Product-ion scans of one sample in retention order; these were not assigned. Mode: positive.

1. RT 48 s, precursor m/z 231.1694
97.9939 49
116.0667 40
118.0781 46
155.1153 40
164.9180 32
183.1032 41
186.1106 51
212.1402 54
216.1771 25
217.1028 32
229.1120 47
229.1492 100
229.2054 33
229.2386 41

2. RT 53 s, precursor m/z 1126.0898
145.0827 50
146.0673 44
181.8507 55
188.0720 84
205.0983 100
357.0624 44
534.0731 44
576.6248 57
698.3613 45
807.1191 53
922.0162 58
922.9948 43
1010.3533 43
1014.9705 45

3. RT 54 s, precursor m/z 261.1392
104.8623 60
116.0689 52
130.0502 48
132.1017 100
164.9214 41
197.1272 100
217.0765 44
225.1199 43
240.1505 65
243.1307 77
243.1578 42
244.1368 42
245.1170 57
259.1695 49

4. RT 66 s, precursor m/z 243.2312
97.9960 85
112.0433 68
121.1013 67
124.0518 77
125.0937 67
132.1079 79
139.1118 76
166.9024 71
177.1604 67
178.0383 68
181.1564 80
201.1846 100
209.0774 71
243.2303 74

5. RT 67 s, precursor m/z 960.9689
227.0771 68
228.0859 58
231.2590 61
645.3492 92
782.6212 71
815.8165 61
841.4771 69
869.8287 93
892.5330 66
944.0526 69
957.9975 75
958.1577 66
958.9896 58
960.9761 100

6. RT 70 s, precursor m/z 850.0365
239.8699 41
372.7984 50
459.9886 32
471.9708 32
563.9822 53
655.9648 35
657.1684 41
658.5671 36
673.5244 43
676.9792 31
696.0073 41
764.8229 45
808.0203 100
828.4626 51

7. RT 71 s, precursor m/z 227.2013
116.0711 48
141.9593 46
153.0919 34
155.1526 38
157.0899 34
159.0994 34
163.9381 34
183.1145 100
184.1151 41
184.9586 44
187.1739 36
205.0378 40
225.0991 39
225.1887 34

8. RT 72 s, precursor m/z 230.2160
88.0371 36
116.0711 34
145.9567 33
153.1338 33
162.0831 33
183.1104 100
186.9589 33
188.0627 36
195.1399 36
214.0288 33
228.2424 36

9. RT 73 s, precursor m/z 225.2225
110.1051 47
120.0851 93
121.1036 76
135.1148 55
138.1344 57
168.0951 41
182.9395 74
186.9617 79
196.9150 43
207.2152 100
209.0788 45
211.0635 48
214.1483 81
223.1267 79

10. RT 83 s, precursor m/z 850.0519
175.9886 41
362.9951 40
430.2670 63
543.9846 56
563.9382 49
565.2730 38
582.9218 39
626.7622 37
675.9742 36
692.5143 39
807.9881 43
808.0291 100
809.0117 66
850.0413 67

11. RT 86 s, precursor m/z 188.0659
116.0454 38
117.0531 38
118.0653 83
130.0865 33
142.0613 35
143.0736 40
144.0012 43
144.0724 39
146.0631 100
147.0625 35
148.0683 32
151.0915 42
168.1517 33
170.9636 35

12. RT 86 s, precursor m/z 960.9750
377.9347 57
382.0900 58
533.0068 46
565.9692 46
657.1277 61
713.0175 58
713.9638 58
729.3082 57
746.3863 52
815.9645 61
886.8934 58
949.9817 76
957.9675 66
960.9794 100

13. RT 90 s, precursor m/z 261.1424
125.1025 23
132.0987 27
145.0324 26
186.9860 23
197.1215 28
199.0712 29
215.2037 24
218.9749 24
238.9491 23
238.9768 24
241.1168 35
244.1249 25
245.0982 32
261.1392 100

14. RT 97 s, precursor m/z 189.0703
91.0523 47
115.0548 35
117.0833 30
118.0650 36
123.1115 28
125.9879 28
131.9615 29
142.0670 54
143.0712 46
145.9688 47
146.0578 100
169.1288 34
172.1159 31
189.0739 47

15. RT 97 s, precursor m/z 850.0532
153.0058 39
175.9899 53
231.9346 39
277.1849 46
348.9409 49
416.8165 55
426.9833 51
523.9797 35
564.9944 44
591.1780 39
759.1863 27
789.9606 48
807.9904 100
850.0462 66

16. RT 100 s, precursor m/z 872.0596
78.9403 9
161.0131 68
408.0738 32
422.9503 63
627.1915 53
673.4834 100
706.7075 88
734.8120 56
872.0613 68

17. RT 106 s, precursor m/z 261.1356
82.9619 16
130.0502 59
132.1038 100
132.1262 25
170.1163 45
172.9629 27
201.0080 38
232.0467 29
242.8539 54
244.1241 59
245.0828 36
245.8811 21

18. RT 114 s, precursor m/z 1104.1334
182.1193 35
183.0974 100
476.2699 55
670.2021 42
676.7773 28
790.2848 28
917.6511 41
943.9978 46
946.0168 36
961.8394 41
1008.0081 26
1031.8563 30
1040.9355 29
1101.5040 29

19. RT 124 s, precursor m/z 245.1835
77.0035 6
132.1033 35
141.0833 31
183.1226 20
197.1831 31
198.9955 37
202.9626 10
206.0736 31
243.0865 42
243.2303 100

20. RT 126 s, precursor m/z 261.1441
116.0678 59
130.0298 49
132.1011 57
151.9760 25
172.9211 53
187.1386 15
198.1093 55
198.9282 59
199.0629 52
243.2200 36
244.1183 56
259.1123 44
261.1401 100

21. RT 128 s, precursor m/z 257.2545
121.1057 56
129.0580 80
154.1304 76
163.1541 100
166.8406 8
169.0821 68
173.1487 76
201.1886 41
215.1951 54
219.2074 64
223.1355 29
237.2202 47
246.9089 78
255.1579 76

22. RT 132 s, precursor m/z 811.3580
226.7442 45
290.1214 50
367.8155 47
489.1692 45
509.2728 53
721.7596 51
729.3508 54
743.6208 52
753.7008 46
766.3370 49
807.9845 51
809.3542 49
809.6769 52
811.3652 100

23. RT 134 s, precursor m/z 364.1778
157.1048 69
163.0016 68
163.1134 62
212.0968 100
233.0999 82
249.1060 49
251.1489 54
263.1420 74
289.0729 62
322.1352 52
337.1705 57
347.1917 72
353.1881 80
356.1793 58

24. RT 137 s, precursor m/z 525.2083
126.0593 27
216.0192 26
226.9601 28
230.9867 29
263.1130 31
267.1119 24
272.1349 30
299.1106 25
343.6702 26
389.7925 25
436.9937 27
516.0551 40
522.2496 26
525.2114 100

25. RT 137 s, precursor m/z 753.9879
213.0399 39
222.1109 40
280.0551 34
325.0388 41
342.0082 32
365.2056 38
501.1802 35
554.6342 44
619.0928 40
666.9650 40
668.2969 58
750.0500 45
752.1446 61
753.9913 100

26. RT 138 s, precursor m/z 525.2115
237.1161 55
318.9142 50
402.1330 53
420.6733 53
432.1892 45
446.5441 44
448.4008 50
485.0449 61
507.9760 49
516.2131 53
521.7860 50
523.2646 43
523.5697 45
525.2091 100

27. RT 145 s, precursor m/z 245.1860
121.1057 26
132.1056 44
133.1072 27
155.0361 30
198.1905 27
199.1773 41
201.1068 30
206.1736 33
225.0831 26
227.1102 28
232.0437 26
243.1725 28
243.2324 34
245.1856 100

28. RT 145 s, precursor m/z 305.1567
143.1165 15
146.0601 17
153.0919 17
159.0743 14
192.0797 18
195.9163 24
205.0989 29
241.1602 15
259.1379 17
285.2719 16
298.1271 21
301.8328 25
303.1551 15
305.1599 100

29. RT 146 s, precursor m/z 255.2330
97.0623 39
137.0953 51
141.1282 53
173.1619 63
175.0764 47
177.9534 41
186.9834 46
208.0956 48
212.0940 42
215.1922 43
216.9299 47
219.2063 100
237.2110 43
249.1124 47

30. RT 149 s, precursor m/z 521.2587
135.0684 50
201.8610 59
272.1448 49
472.2476 54
480.9957 46
488.7733 59
490.0024 48
498.4938 100
499.5020 50
505.2387 53
510.0054 48
516.5435 90
518.2457 52
521.2594 51

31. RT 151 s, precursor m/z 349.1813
107.0462 17
117.0682 19
185.0794 50
187.0432 18
222.0843 19
237.0823 21
261.1587 17
268.1832 15
287.0967 16
307.1463 20
310.2550 24
313.1998 15
345.2032 16
349.1809 100

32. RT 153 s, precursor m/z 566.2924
147.0408 41
311.1955 39
325.1682 38
342.1042 36
387.1528 42
425.2004 36
435.4892 48
475.2066 46
497.8933 39
545.1603 40
556.7600 49
563.2927 48
564.3041 55
566.2879 100

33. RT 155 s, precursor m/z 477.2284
211.9550 32
221.1037 27
244.0651 42
254.1323 32
287.1374 28
289.0799 37
307.1012 32
400.1958 34
403.6552 31
436.0003 39
436.1582 30
445.9010 37
471.2148 34
477.2330 100

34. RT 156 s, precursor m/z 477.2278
129.0648 32
199.1444 26
213.1330 33
216.1363 26
330.1651 23
344.9742 24
377.8459 35
383.0790 30
409.1681 26
434.2274 29
462.1813 28
465.2457 22
474.8682 27
477.2275 100

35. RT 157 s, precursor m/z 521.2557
433.4895 27
468.8630 28
480.4740 31
487.9555 33
489.4734 27
489.5043 51
492.2206 31
498.4789 27
509.2194 37
515.4904 38
518.2868 28
518.6312 26
519.2819 34
521.2540 100

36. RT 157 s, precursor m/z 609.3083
209.0241 33
263.0970 32
331.2148 35
339.0555 43
504.2016 31
510.2754 32
536.2607 32
545.5368 39
554.7612 35
558.4378 32
570.1248 36
603.2891 50
607.7949 32
609.3126 100

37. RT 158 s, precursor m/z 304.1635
110.0696 33
118.0639 45
132.1056 40
158.0167 41
159.1056 44
188.0626 39
196.8590 35
205.0937 100
206.0993 42
258.1616 40
285.1226 47
286.1028 37
287.1473 46
298.1580 40

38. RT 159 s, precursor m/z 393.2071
93.0381 14
118.0609 14
182.0791 16
261.1121 17
261.1346 20
283.1390 14
289.1407 22
291.0662 14
309.1480 15
346.8657 14
381.6506 15
391.1338 14
391.1732 17
393.2081 100

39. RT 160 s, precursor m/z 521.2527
166.2089 19
279.1734 18
318.0653 17
333.6606 16
349.1454 19
434.2440 18
454.9444 18
510.9769 21
513.8423 17
516.9283 18
518.3049 20
518.6266 19
519.1118 23
521.2499 100

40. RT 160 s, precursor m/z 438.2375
177.0889 70
226.9993 78
230.1256 96
248.1804 70
328.1899 69
333.6751 83
356.1682 100
356.9424 98
404.6955 81
419.1358 81
426.1777 87
430.7175 72
435.2047 78
436.6653 85

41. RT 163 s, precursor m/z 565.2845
171.1485 28
205.1033 25
253.0450 24
280.1385 25
312.2214 26
409.8244 24
476.0441 26
489.8652 33
491.2494 32
516.4938 29
545.2948 33
562.2961 34
562.8060 24
565.2797 100

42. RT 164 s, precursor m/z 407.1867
107.0771 22
129.1010 25
141.1140 22
143.0832 22
177.0571 22
199.1781 23
212.1143 25
254.1449 23
261.1410 26
272.1678 22
349.1637 22
369.0349 23
404.6973 22
407.1869 100

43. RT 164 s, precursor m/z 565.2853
153.1067 15
159.0417 19
162.0882 16
167.0695 24
253.1591 15
299.2037 15
306.1218 17
313.0836 17
365.1677 16
423.8184 18
476.2136 20
521.2861 20
532.5935 18
565.2826 100

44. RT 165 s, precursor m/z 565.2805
161.0964 12
179.0382 11
187.1113 11
268.1278 10
329.1351 12
333.0717 11
348.1976 10
441.2270 12
461.1291 11
524.4489 12
528.1702 11
534.8096 11
561.9611 13
565.2780 100

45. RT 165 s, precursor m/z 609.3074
210.1679 21
252.1403 23
254.9100 17
355.1509 17
487.8365 19
520.2776 22
605.5396 25
606.3350 20
606.4754 20
606.9902 23
607.3138 22
607.5456 26
607.6425 19
609.3040 100

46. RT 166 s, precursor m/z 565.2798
406.1942 13
415.2047 14
445.3881 15
506.5817 13
521.1683 13
521.3768 14
534.7543 12
536.5831 18
546.2573 14
558.1365 13
558.9174 15
563.2924 13
563.7224 13
565.2812 100

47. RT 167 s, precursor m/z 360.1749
119.0729 30
148.0997 27
160.1328 32
170.9090 28
192.0576 29
202.1185 25
212.0977 30
215.8233 31
217.1352 26
228.1319 100
231.1216 27
342.1938 53
358.1918 31
360.1778 75

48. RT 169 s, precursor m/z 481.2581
244.9114 11
256.1413 11
262.2807 10
283.1446 10
341.6918 13
350.1017 10
398.1794 12
436.7192 11
441.1726 11
454.2313 12
459.2334 11
477.5738 12
479.7504 13
481.2605 100

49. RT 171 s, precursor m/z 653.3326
218.9220 21
283.1112 25
331.1604 22
370.1786 21
409.0795 23
469.2552 27
556.6237 22
560.7447 28
567.3116 22
585.6309 22
594.7936 22
644.3590 22
651.0706 27
653.3346 100

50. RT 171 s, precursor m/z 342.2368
139.0927 46
181.0466 31
185.1671 46
198.1682 31
204.0302 31
210.0641 34
213.1604 100
230.1588 40
304.0846 34
333.6533 36
340.0824 35
340.1808 32
340.2770 34
342.2408 39

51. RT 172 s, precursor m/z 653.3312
232.0558 11
331.0624 11
338.0849 10
341.2063 11
358.1616 11
371.1670 13
520.1505 11
521.7177 10
567.1108 13
612.9478 14
649.9991 11
651.1718 11
651.7052 16
653.3372 100

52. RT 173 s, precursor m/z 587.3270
133.0865 36
173.0780 35
295.1242 31
327.1881 25
370.2090 29
414.2522 27
448.1393 30
485.2069 29
518.1732 29
521.2569 100
522.2639 36
526.2371 35
528.2845 33
541.2820 35

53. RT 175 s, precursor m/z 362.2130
95.8679 27
125.0002 27
149.0945 32
159.0893 28
171.1459 31
199.1479 28
203.1222 45
225.0931 31
231.1170 62
283.1394 40
299.1968 27
325.1789 35
360.1693 100
360.6747 65

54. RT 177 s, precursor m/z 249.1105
103.9999 31
130.0662 39
134.8627 14
146.0722 29
159.1019 42
187.0841 47
203.1810 29
205.1233 40
209.9574 39
217.0854 36
221.0770 26
229.2237 31
230.2161 30
249.1104 100

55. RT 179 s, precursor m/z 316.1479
103.0522 16
120.0828 16
130.0611 15
141.0879 15
146.0577 15
167.1004 17
205.1033 16
206.1135 18
209.0038 16
276.0924 16
279.1374 15
289.1270 17
314.2220 15
316.1470 100

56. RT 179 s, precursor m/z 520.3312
219.0309 33
265.1359 32
283.1579 40
303.0441 35
329.2398 34
344.1833 37
425.7185 35
503.3045 100
504.3060 46
513.9503 40
516.0009 40
517.2811 32
518.5222 32
520.3340 93

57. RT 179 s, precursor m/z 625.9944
166.0600 57
208.0669 61
251.0890 62
469.1946 61
553.0137 55
556.5624 57
578.2942 59
590.9648 66
619.9941 62
623.2844 86
623.6956 100
623.8113 73
624.0148 70
624.3052 55

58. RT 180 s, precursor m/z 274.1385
91.0522 68
151.1110 34
159.0441 54
160.0724 80
163.0397 86
182.1515 55
188.0790 100
219.0280 66
232.0163 45
255.2660 55
259.0865 38
265.0568 73
272.0364 66
272.1284 64

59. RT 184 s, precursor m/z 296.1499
163.1540 17
175.0763 20
220.0955 18
221.1301 20
238.0761 19
239.2353 35
241.0828 17
250.1972 26
253.2254 17
254.0209 19
263.0870 17
277.1218 20
294.1513 28
296.1511 100

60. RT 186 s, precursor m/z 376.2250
104.9887 17
124.1116 20
169.1080 22
181.0518 30
213.1544 18
217.1366 100
219.1393 18
243.1392 18
245.1323 65
247.1376 17
265.1413 18
333.2206 18
367.8652 19
376.2223 57

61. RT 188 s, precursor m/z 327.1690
133.0819 59
163.0347 71
178.1127 61
181.0599 56
191.0962 60
197.1160 70
203.0874 55
215.0871 62
230.0983 70
239.0785 64
285.2786 54
320.6546 60
325.1694 64
325.1992 100

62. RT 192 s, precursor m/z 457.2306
120.8626 10
181.1027 8
184.0771 9
241.0736 8
415.2654 8
417.8245 11
419.2170 9
437.2683 10
440.2950 9
446.2543 10
454.2227 9
454.7290 16
455.2073 9
457.2298 100

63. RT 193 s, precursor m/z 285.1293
116.1547 10
125.0958 8
135.1077 8
140.1274 8
148.1869 8
164.1547 9
243.2416 9
257.2403 8
260.1416 10
265.1994 9
271.2262 8
283.1101 8
283.1341 14
285.1316 100

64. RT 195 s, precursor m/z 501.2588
174.0691 12
243.1205 13
272.1610 13
292.1331 12
294.1504 11
331.1794 11
382.1948 12
384.6617 12
409.2603 12
415.7278 13
417.7186 12
498.7534 13
499.1965 29
501.2570 100

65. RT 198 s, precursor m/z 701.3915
162.0197 14
415.1764 16
513.8466 16
611.3032 17
638.0491 17
645.2635 15
663.7770 19
678.0413 14
697.3785 15
698.3742 20
698.5038 14
699.3546 33
699.8829 24
701.3924 100

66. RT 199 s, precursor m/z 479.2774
243.1259 51
283.1780 69
292.8344 63
316.1832 53
360.2060 49
375.1925 52
407.1132 54
427.1847 51
431.2007 56
435.2937 52
448.2270 100
459.2376 49
472.2411 89
476.7000 54

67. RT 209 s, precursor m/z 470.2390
110.0663 7
199.1248 6
219.1165 6
287.1509 12
313.1964 6
313.8273 7
325.1288 6
428.7331 7
432.2875 7
443.2195 7
444.9032 8
459.2533 7
467.2785 6
470.2417 100

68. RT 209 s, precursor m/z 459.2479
187.0923 45
208.1018 48
245.1889 77
247.1093 49
252.1278 51
274.1185 47
326.2394 85
379.1857 48
415.2057 66
427.8434 93
428.1934 46
456.5539 51
457.2421 100
457.5590 50

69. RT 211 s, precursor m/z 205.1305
130.1070 12
139.0974 5
145.0900 10
149.0945 10
163.9483 9
178.1165 22
179.1235 11
182.9744 12
205.1296 100

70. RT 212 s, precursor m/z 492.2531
133.0865 11
192.1100 11
231.1683 11
239.1553 10
263.1227 12
264.1504 11
287.1440 10
473.2429 12
479.5723 11
479.8818 11
484.0546 16
488.9288 20
489.2619 23
492.2537 100

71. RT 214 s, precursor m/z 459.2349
179.0967 7
249.1185 8
252.1275 7
276.1518 8
304.1780 7
349.1910 7
380.9041 7
415.2734 7
439.2410 9
444.8965 7
452.2353 10
456.8903 7
457.2324 19
459.2384 100

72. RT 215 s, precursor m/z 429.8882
171.0338 17
217.1028 18
224.0698 17
226.9530 32
233.1689 15
252.1212 18
272.1774 22
296.1165 16
300.1662 27
301.1724 18
344.8185 15
382.1987 17
395.0795 18
429.8883 100

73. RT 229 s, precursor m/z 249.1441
119.0122 13
135.0523 27
150.0878 10
157.1024 12
169.0124 16
186.9944 10
193.1295 11
217.0913 22
219.0871 19
231.2048 16
244.1273 22
247.1325 11
249.1439 100

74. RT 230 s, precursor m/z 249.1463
136.0603 10
165.0715 15
166.8252 10
175.9941 12
182.0200 15
205.9422 12
211.1443 13
217.0883 16
225.0752 11
230.1346 10
239.1031 16
246.2526 13
247.1256 17
249.1457 100

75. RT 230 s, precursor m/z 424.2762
110.0696 42
173.0571 45
205.1005 41
225.1468 56
239.9933 53
278.1334 45
286.1399 42
286.2106 44
291.1613 40
381.1880 43
383.1880 42
407.2659 42
421.8171 40
424.2816 100

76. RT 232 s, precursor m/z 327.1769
113.0632 16
193.1183 18
262.0650 22
265.0764 15
267.2812 18
279.8988 15
285.2702 26
291.2327 17
303.1448 21
303.1829 20
310.2026 15
322.7037 16
325.2294 22
327.1738 100

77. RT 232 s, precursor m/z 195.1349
118.0393 56
135.0592 43
138.9684 43
156.9627 44
162.1060 53
195.1346 100

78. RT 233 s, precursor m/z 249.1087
81.9355 18
135.0536 13
183.9883 11
188.9263 18
189.1260 12
189.8850 13
229.2087 14
247.1275 16
247.1844 15
249.1104 100

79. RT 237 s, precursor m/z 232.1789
76.0320 47
111.0238 50
117.0552 48
155.1054 40
165.0944 38
173.1120 35
182.9636 50
200.0888 46
209.9457 44
212.1606 41
217.1849 39
230.0861 35
230.1368 53
232.1803 100

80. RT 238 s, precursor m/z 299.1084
95.0861 9
109.0508 10
156.0786 10
186.0211 10
199.0319 7
238.2175 7
246.1026 7
254.1765 7
257.2525 9
271.0770 15
275.2563 7
275.2890 8
297.1841 9
299.1101 100

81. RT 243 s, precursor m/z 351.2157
134.1033 23
143.8652 29
157.1049 22
193.1405 17
253.1464 18
279.2399 15
286.3251 19
316.1904 19
339.1618 15
343.1209 22
349.1672 15
349.1963 38
349.2445 21
351.2127 100

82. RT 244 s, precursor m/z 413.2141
105.0030 12
215.1806 13
227.9539 14
235.1405 12
241.1449 13
247.0874 13
268.8781 13
295.7163 12
308.8791 12
327.0840 11
328.8682 14
379.2555 13
411.2295 14
413.2108 100

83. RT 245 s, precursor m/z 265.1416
121.1014 63
139.9886 44
167.0653 100
173.9985 48
179.1263 47
187.1468 52
193.0825 42
203.0648 43
207.1265 47
221.0712 43
247.0780 59
248.1722 61
263.1219 47
265.1425 80

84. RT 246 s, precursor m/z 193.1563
133.1004 43
135.0578 42
135.1138 43
136.1184 10
136.9766 9
149.1043 29
169.9815 35
175.1518 100

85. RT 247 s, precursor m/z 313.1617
111.1161 19
155.1055 18
212.0273 21
216.1158 28
219.1400 33
221.1125 15
237.2295 18
240.1568 22
247.2406 17
287.1339 15
294.2189 16
298.1615 15
311.1852 20
313.1615 100

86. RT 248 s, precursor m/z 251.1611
104.0263 4
124.1427 4
143.0260 3
147.1180 3
174.9447 3
180.2039 3
206.1964 3
209.1132 5
220.2550 3
230.0771 3
233.1532 6
234.1562 3
249.1454 36
251.1616 100

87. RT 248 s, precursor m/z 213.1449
107.0873 46
109.1049 27
110.0696 28
113.9898 29
131.0052 27
133.0957 32
135.1158 57
136.1160 35
161.1292 39
175.1422 58
179.1421 33
180.0837 30
187.0568 33
213.1468 100

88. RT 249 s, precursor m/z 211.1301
97.0682 27
101.0976 26
105.0723 25
107.0812 23
114.0047 22
125.0948 28
133.0979 24
173.9484 31
175.1505 25
191.1485 24
193.1210 31
193.1642 25
201.0954 23
211.1317 100

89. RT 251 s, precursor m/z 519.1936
99.0767 18
110.0779 16
111.9359 17
122.0713 15
294.6800 20
309.2008 15
315.0624 19
480.4707 17
489.9798 15
498.4873 16
498.5284 16
507.4915 39
516.1792 17
519.1931 100

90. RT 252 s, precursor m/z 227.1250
96.9937 13
98.0767 13
130.1319 11
135.0545 11
142.9736 9
151.1561 13
181.0840 10
182.8990 9
209.1506 10
209.9285 14
211.1732 10
225.1087 10
225.1497 9
227.1253 100

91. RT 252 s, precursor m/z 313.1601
100.1314 12
107.0853 16
155.1501 14
196.0946 13
212.1993 40
223.1236 13
233.1485 14
247.1341 11
255.7178 16
285.2752 9
293.1956 16
311.1285 16
311.1695 16
313.1643 100

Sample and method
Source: Homo sapiens
Mass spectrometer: maXis
Preparation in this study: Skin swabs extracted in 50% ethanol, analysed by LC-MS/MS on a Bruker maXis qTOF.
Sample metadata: time: day 10; material: facial skin swab
Dataset: 3D molecular analysis of skin surface Time Course -man-Face. MS/MS Data
